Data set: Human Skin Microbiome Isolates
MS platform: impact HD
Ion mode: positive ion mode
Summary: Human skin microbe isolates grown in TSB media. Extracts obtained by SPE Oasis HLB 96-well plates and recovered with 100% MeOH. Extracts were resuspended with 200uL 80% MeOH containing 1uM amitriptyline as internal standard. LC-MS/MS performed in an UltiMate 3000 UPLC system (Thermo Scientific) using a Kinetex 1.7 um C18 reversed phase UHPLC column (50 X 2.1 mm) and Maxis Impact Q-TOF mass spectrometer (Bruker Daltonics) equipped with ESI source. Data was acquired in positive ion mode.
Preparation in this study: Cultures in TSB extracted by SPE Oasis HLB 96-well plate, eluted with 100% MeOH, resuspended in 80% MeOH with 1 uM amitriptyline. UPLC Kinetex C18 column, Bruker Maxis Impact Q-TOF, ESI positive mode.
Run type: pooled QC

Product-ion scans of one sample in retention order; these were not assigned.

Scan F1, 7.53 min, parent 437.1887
strong (>30%): 437.1870
medium (5-30%): 237.0928 267.0977 303.1115 435.2246

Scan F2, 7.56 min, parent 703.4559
strong (>30%): 703.4563
medium (5-30%): 194.9833 355.0573 359.0219 509.4537 701.4178 701.5661
weak (<5%): 158.9437 209.0618 700.4297 701.3676

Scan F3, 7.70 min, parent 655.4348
strong (>30%): 460.2896 461.2905 655.4323
medium (5-30%): 80.9150 123.0155 255.1226 283.2496 311.2802 312.2868 370.3208 371.3246 398.3553 445.2618 446.2741 462.2924 653.2559

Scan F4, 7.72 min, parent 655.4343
strong (>30%): 460.2915 655.4343
medium (5-30%): 283.2505 284.2554 311.2842 370.3219 398.3569 445.2660 446.2716 461.2978 462.2947
weak (<5%): 228.1327 478.3010 653.3923

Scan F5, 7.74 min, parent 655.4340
strong (>30%): 445.2687 460.2913 461.2941 655.4327
medium (5-30%): 283.2518 311.2838 417.2361 446.2714 462.2955 478.3104
weak (<5%): 80.9174 120.9371 196.9733 255.1196 284.2591 398.3619 501.3169 653.3782

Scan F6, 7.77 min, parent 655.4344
strong (>30%): 460.2907 655.4354
medium (5-30%): 283.2513 311.2842 445.2670 446.2732 461.2939 462.3013
weak (<5%): 255.1247 370.3332 417.2331 418.2118 443.2786 479.3107 538.4899

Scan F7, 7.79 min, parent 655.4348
strong (>30%): 460.2923 461.2935 655.4354
medium (5-30%): 283.2517 311.2852 370.3228 445.2674 446.2708
weak (<5%): 140.0436 184.8710 228.1366 255.1271 284.2516 284.8011 312.2929 417.2334 443.2901 462.2961 478.3028 479.3088 537.4844 653.2788

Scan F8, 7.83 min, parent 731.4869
strong (>30%): 194.9834
medium (5-30%): 537.4873 687.4391 731.4883
weak (<5%): 80.9132 195.9881 197.0645 559.4535

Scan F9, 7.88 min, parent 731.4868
strong (>30%): 194.9843
medium (5-30%): 195.9882 537.4836 538.4811 687.4457 731.4883
weak (<5%): 196.9811 559.4677 577.4687 729.6080

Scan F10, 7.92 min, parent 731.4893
strong (>30%): 194.9839
medium (5-30%): 537.4908 538.4878 577.4842 688.4393
weak (<5%): 181.0635 195.9871 437.1971 560.4742 687.4519

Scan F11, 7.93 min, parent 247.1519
strong (>30%): 124.0609
medium (5-30%): 107.0316 148.0638 165.0925
weak (<5%): 83.0275 125.0632

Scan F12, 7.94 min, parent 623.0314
strong (>30%): 477.9851 540.0042 558.0153 623.0322
medium (5-30%): 287.9366 289.9298 331.9436 351.9529 353.9476 393.9625 413.9711 415.9664 455.9842 457.9789 475.9897 541.0077
weak (<5%): 269.9240 290.9110 291.9272 329.9505 333.9413 411.9729

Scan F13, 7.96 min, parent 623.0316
strong (>30%): 477.9849 540.0049 558.0167 623.0314
medium (5-30%): 331.9458 351.9529 393.9629 395.9624 413.9710 415.9646 455.9810 475.9895 541.0070
weak (<5%): 287.9374 289.9318 291.9271 333.9402 457.9749 478.9892

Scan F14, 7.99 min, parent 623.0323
strong (>30%): 477.9857 540.0045 558.0141 623.0313
medium (5-30%): 289.9286 290.9153 331.9432 351.9507 393.9647 413.9681 415.9655 455.9829 457.9794 475.9914 541.0063
weak (<5%): 287.9332 353.9463 373.9576

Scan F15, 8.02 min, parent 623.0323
strong (>30%): 477.9871 540.0038 623.0316
medium (5-30%): 287.9367 289.9314 331.9449 351.9523 353.9488 393.9641 413.9716 415.9675 455.9804 457.9826 475.9922 541.0062 558.0156
weak (<5%): 269.9239 290.9160 291.9265 352.9370 395.9592

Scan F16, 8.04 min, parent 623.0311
strong (>30%): 477.9852 540.0048 558.0142 623.0316
medium (5-30%): 289.9338 331.9453 351.9525 373.9574 393.9645 413.9720 415.9663 455.9827 457.9788 475.9887 478.9872 541.0049
weak (<5%): 269.9251 329.9468 333.9398 395.9608 559.0168 602.0245

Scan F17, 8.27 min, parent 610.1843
strong (>30%): 239.0789 284.9983 299.0511 355.0613 356.0600
medium (5-30%): 147.0430 149.0213 168.0380 221.0708 266.9868 268.9789 281.0384 285.9966 300.0503 352.3851 357.0580 400.9818 415.0312 417.0312 418.9908 607.2725 608.6725

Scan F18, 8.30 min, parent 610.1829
strong (>30%): 239.0797 284.9978 299.0518 355.0627
medium (5-30%): 149.0204 167.0326 221.0677 222.0681 225.0274 266.9818 281.0404 286.0020 300.0497 344.9652 356.0626 357.0624 373.0694 418.9925 419.9864 420.9831 607.2710 608.6727

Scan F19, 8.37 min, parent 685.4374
strong (>30%): 685.4367
weak (<5%): 311.2846

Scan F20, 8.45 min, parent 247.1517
strong (>30%): 124.0612
medium (5-30%): 107.0337 125.0646 148.0626 165.0923
weak (<5%): 83.0295 149.0691

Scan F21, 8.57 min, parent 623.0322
strong (>30%): 477.9854 540.0052 558.0158 623.0322
medium (5-30%): 269.9238 289.9337 290.9163 329.9488 331.9444 351.9502 353.9471 393.9654 395.9607 413.9717 415.9673 455.9840 457.9807 475.9916 478.9714 541.0049
weak (<5%): 274.9215 354.9319

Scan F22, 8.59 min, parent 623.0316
strong (>30%): 477.9854 540.0034 558.0153 623.0319
medium (5-30%): 289.9297 290.9154 291.9274 331.9441 393.9626 413.9706 415.9680 455.9826 457.9792 475.9887 478.9765 541.0054
weak (<5%): 125.9679 196.9726 373.9555 391.9669 395.9610 559.0172

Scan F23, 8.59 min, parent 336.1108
strong (>30%): 336.1119
medium (5-30%): 308.0750
weak (<5%): 334.1980

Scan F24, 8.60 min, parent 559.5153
strong (>30%): 559.5157
weak (<5%): 158.9421

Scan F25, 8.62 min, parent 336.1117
strong (>30%): 336.1116
medium (5-30%): 308.0789

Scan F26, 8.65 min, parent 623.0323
strong (>30%): 477.9852 540.0031 623.0321
medium (5-30%): 125.9652 269.9214 287.9371 289.9322 331.9432 351.9536 373.9555 393.9627 395.9583 413.9726 415.9669 455.9850 457.9763 475.9903 478.9739 541.0074 558.0140
weak (<5%): 416.9594

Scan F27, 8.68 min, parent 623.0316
strong (>30%): 477.9843 540.0033 558.0158 623.0313
medium (5-30%): 289.9317 329.9492 331.9461 351.9524 352.9327 373.9595 393.9646 395.9546 413.9726 415.9640 455.9837 457.9766 475.9899 541.0025
weak (<5%): 291.9254

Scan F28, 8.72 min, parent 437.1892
strong (>30%): 437.1891
medium (5-30%): 251.1104 303.1113
weak (<5%): 123.0155 179.0490 258.9757 351.1996

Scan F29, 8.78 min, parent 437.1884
strong (>30%): 437.1888
medium (5-30%): 435.2181
weak (<5%): 90.9443 158.9416 371.1580

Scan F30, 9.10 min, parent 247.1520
strong (>30%): 124.0612
medium (5-30%): 107.0331 125.0646 148.0632 165.0922
weak (<5%): 83.0282 149.0663 189.0939

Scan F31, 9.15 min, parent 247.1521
strong (>30%): 124.0611
medium (5-30%): 107.0323 148.0638 165.0923
weak (<5%): 83.0285 125.0645 149.0676 189.0923

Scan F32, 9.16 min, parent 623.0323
strong (>30%): 477.9854 540.0038 623.0319
medium (5-30%): 289.9322 331.9434 351.9533 353.9465 393.9649 413.9707 415.9682 455.9854 457.9789 475.9902 541.0079 558.0154
weak (<5%): 333.9390 349.9536 373.9587 395.9610 559.0182

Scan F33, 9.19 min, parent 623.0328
strong (>30%): 477.9865 540.0045 558.0151 623.0326
medium (5-30%): 289.9297 290.9168 331.9429 333.9381 351.9507 353.9458 393.9649 413.9711 415.9658 455.9830 457.9804 475.9898 478.9810 541.0071
weak (<5%): 269.9254 291.9273 329.9505

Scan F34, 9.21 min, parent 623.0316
strong (>30%): 477.9857 540.0031 558.0161 623.0323
medium (5-30%): 289.9315 331.9452 351.9515 393.9647 413.9717 415.9668 455.9850 475.9913 541.0084
weak (<5%): 291.9263 333.9404 349.9536 457.9778 478.9804

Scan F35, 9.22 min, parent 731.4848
strong (>30%): 194.9841
medium (5-30%): 537.4839 538.4943 559.4641 731.4869
weak (<5%): 176.9737 195.9855 226.9334 475.2364 560.4724

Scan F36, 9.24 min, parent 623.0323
strong (>30%): 477.9857 540.0045 558.0162 623.0320
medium (5-30%): 287.9358 290.9160 331.9457 351.9515 393.9648 413.9708 415.9686 455.9832 475.9891 541.0071
weak (<5%): 125.9652 289.9320 333.9381 353.9509 457.9790

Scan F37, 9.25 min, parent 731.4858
strong (>30%): 194.9849
medium (5-30%): 158.9430 226.9351 537.4831 538.4856 731.4847
weak (<5%): 123.0906 195.9892 252.8586 320.8517 559.4638 560.4612

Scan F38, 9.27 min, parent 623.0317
strong (>30%): 477.9858 540.0048 623.0316
medium (5-30%): 289.9314 331.9444 351.9537 393.9648 413.9724 415.9665 455.9846 457.9790 475.9898 541.0040 558.0153
weak (<5%): 216.9062 329.9467 353.9481 478.9828

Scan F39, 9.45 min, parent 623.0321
strong (>30%): 477.9855 540.0037 558.0151 623.0315
medium (5-30%): 289.9314 290.9159 331.9445 351.9527 393.9637 395.9601 413.9712 415.9669 455.9823 457.9788 475.9898 541.0084
weak (<5%): 269.9232 291.9262 329.9493 353.9467 373.9567 478.9798

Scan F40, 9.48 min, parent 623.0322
strong (>30%): 477.9853 540.0047 558.0150 623.0320
medium (5-30%): 269.9249 289.9304 331.9448 351.9514 393.9645 413.9711 415.9665 455.9831 457.9782 475.9897 541.0068
weak (<5%): 287.9362 290.9159 291.9256 311.9361 353.9461 373.9576 395.9599

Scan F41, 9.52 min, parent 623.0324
strong (>30%): 477.9850 540.0043 558.0148 623.0319
medium (5-30%): 289.9308 331.9442 351.9513 393.9633 413.9715 415.9655 455.9820 457.9793 475.9899 541.0063
weak (<5%): 287.9359 353.9453 373.9582 395.9615

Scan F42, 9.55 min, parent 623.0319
strong (>30%): 477.9858 540.0042 558.0142 623.0313
medium (5-30%): 289.9313 331.9444 351.9520 393.9639 413.9709 415.9673 455.9827 457.9796 475.9896 541.0068
weak (<5%): 269.9245 291.9256 333.9395 353.9466 395.9591 478.9812

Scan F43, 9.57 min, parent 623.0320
strong (>30%): 477.9854 540.0043 558.0144 623.0317
medium (5-30%): 289.9316 331.9440 351.9518 393.9638 413.9702 415.9656 455.9828 457.9777 475.9890 541.0070
weak (<5%): 125.9656 329.9459 353.9459

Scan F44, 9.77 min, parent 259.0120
strong (>30%): 130.9759 148.9892
medium (5-30%): 112.9635 164.9624 166.9569 167.0010
weak (<5%): 98.9462 100.9632 118.9772 131.9797 184.9686 185.0137 223.0301

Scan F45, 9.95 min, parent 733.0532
strong (>30%): 622.0281 644.0114
medium (5-30%): 115.0106 130.9760 148.9897 377.0094 645.0141
weak (<5%): 167.0015 386.0127 602.0267 623.0319

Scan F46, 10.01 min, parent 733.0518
strong (>30%): 644.0110
medium (5-30%): 115.0094 130.9766 148.9889 167.0015 377.0087 622.0286 623.0333 645.0138
weak (<5%): 386.0117 602.0212

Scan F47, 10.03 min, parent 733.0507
strong (>30%): 644.0092
medium (5-30%): 115.0094 130.9764 148.9892 167.0019 377.0102 622.0281 645.0084
weak (<5%): 386.0147 602.0215 623.0357
